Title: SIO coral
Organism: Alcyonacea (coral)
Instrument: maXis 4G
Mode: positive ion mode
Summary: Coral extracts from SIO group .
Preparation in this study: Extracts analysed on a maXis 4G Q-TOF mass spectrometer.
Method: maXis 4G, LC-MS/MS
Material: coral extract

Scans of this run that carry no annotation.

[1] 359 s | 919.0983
469.0452[9999] 471.0421[7079] 433.0689[6493] 431.0715[3408] 470.0469[2644] 435.0655[2209] 467.0481[2043] 434.0702[1919] 472.0444[1575] 432.0729[1308] 468.0504[1069] 473.0385[937] 436.0658[655]

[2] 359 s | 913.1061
467.0491[9999] 469.0458[9135] 431.0717[8700] 433.0686[4729] 468.0510[2018] 471.0427[1666] 432.0739[1401] 470.0483[1312] 434.0705[702] 435.0661[477]

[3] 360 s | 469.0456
433.0683[9999] 431.0701[8881] 469.0443[6279] 467.0484[3012] 432.0734[2705] 434.0684[1776] 435.0668[1214] 430.0587[594] 188.0518[579]

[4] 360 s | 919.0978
469.0448[9999] 471.0422[7079] 433.0683[5590] 431.0712[3208] 470.0485[2470] 467.0469[2279] 435.0655[2181] 434.0715[1576] 472.0445[1478] 432.0740[1171] 473.0387[1105] 468.0508[903] 436.0677[518]

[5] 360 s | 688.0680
429.0587[9999] 428.0635[4279] 430.0600[3452] 188.0518[2470] 431.0596[2030] 688.0664[1793] 671.0795[1573] 670.0760[1319] 669.5881[1285] 503.0327[1201] 429.0113[1133] 487.0004[1015] 392.0810[998] 654.0883[964] 485.0151[863] 445.0645[846] 671.5797[829] 486.0041[778] 652.0805[778] 373.0803[745] 411.0722[727] 330.0425[710] 501.0199[710] 394.0782[694] 447.0612[694] 670.5809[694] 294.0829[677] 483.0101[643] 633.1135[626] 668.0831[626] 428.8524[609] 299.1208[592] 650.5978[575] 653.0945[575] 505.0111[541] 672.0800[541]

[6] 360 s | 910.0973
467.0485[9999] 431.0716[5312] 469.0453[5034] 433.0686[1676] 468.0508[1426] 432.0744[764] 470.0473[504]

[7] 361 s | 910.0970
467.0482[9999] 469.0455[4926] 431.0714[4846] 433.0682[1643] 468.0511[1293] 432.0741[864] 470.0477[431]

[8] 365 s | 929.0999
447.0663[9999] 483.0428[9120] 485.0409[8774] 449.0638[5117] 486.0418[2531] 448.0714[2420] 487.0372[2392] 431.0717[2156] 484.0471[2129] 467.0474[1551] 450.0671[1382] 433.0681[1361] 469.0450[1167] 451.0580[1066] 468.0506[737] 389.1079[709] 471.0464[553] 219.0950[550] 434.0665[455]

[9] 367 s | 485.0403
447.0651[9999] 449.0634[7270] 485.0389[5742] 483.0424[4177] 450.0668[2820] 188.0512[2379] 448.0671[2287] 134.0978[1664] 451.0604[1655] 179.0007[665] 180.9966[649] 467.0578[558] 452.0742[466]

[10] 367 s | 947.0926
485.0397[9999] 483.0428[9047] 447.0665[8393] 449.0637[6298] 487.0371[3088] 448.0687[2120] 484.0449[1821] 486.0421[1697] 450.0672[1224] 451.0607[810] 488.0403[589] 389.1084[484] 489.0339[410]

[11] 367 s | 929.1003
447.0658[9999] 483.0422[8368] 485.0392[7094] 449.0638[4484] 487.0376[2096] 448.0690[1950] 431.0698[1915] 486.0430[1776] 484.0459[1744] 469.0442[1203] 433.0687[1050] 450.0665[909] 467.0472[907] 451.0602[625] 241.0767[451]

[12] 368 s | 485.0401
447.0652[9999] 449.0623[8920] 485.0384[7338] 483.0430[4333] 448.0665[3130] 450.0620[2634] 188.0510[2140] 451.0611[1610] 134.0947[1466] 179.0001[926] 427.0770[890] 206.9939[828] 143.0241[764] 180.9974[710] 208.9953[612] 425.0813[584] 171.0181[558] 146.9755[549] 446.0428[513] 268.1265[503] 389.1050[449] 431.0614[441]
